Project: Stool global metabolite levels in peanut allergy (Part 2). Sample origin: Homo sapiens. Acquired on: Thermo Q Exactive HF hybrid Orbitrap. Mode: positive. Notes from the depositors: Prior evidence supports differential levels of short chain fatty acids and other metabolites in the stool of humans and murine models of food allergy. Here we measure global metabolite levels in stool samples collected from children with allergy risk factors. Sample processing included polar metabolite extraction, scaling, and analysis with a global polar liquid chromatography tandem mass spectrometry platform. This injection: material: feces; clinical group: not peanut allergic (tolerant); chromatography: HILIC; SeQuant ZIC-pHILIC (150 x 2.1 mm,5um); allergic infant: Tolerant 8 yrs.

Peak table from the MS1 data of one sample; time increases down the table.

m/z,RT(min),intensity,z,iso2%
264.1446,7.26,1.8e5,-,-
192.0869,7.26,1.7e5,-,-
238.1448,7.26,1.5e5,-,-
261.0948,7.26,1.3e5,-,-
241.1278,7.26,1.3e5,-,-
245.1143,7.28,3.4e5,-,-
302.1071,7.28,3.3e5,-,-
276.1454,7.28,1.8e5,-,-
222.0796,7.28,1.8e5,-,-
178.0713,7.28,1.7e5,-,-
114.0668,7.28,1.6e5,-,-
286.1282,7.28,1.4e5,-,-
174.1175,7.28,1.4e5,-,-
227.1287,7.28,1.3e5,-,-
112.0509,7.30,4.7e5,-,-
165.0665,7.30,3.5e5,-,-
302.1039,7.30,3.3e5,-,-
199.1081,7.30,3.2e5,-,-
240.1240,7.30,3.2e5,-,-
211.1085,7.30,2.9e5,-,-
282.1182,7.30,2.8e5,-,-
286.1409,7.30,2.8e5,-,-
243.0775,7.30,2.7e5,-,-
148.0609,7.30,2.5e5,-,-
243.0752,7.30,2.1e5,-,-
142.0502,7.30,2.0e5,-,-
128.0711,7.30,2.0e5,-,-
189.0197,7.30,1.8e5,-,-
281.1506,7.30,1.4e5,-,-
230.1386,7.30,1.3e5,-,-
199.0718,7.32,5.7e5,-,-
186.1126,7.32,4.9e5,-,-
147.0656,7.32,4.4e5,-,-
228.0986,7.32,3.3e5,-,-
228.1422,7.32,1.9e5,-,-
162.0585,7.32,1.6e5,-,-
239.0519,7.32,1.6e5,-,-
249.1278,7.32,1.5e5,-,-
111.0446,7.35,8.8e5,-,-
210.1329,7.35,5.5e5,-,-
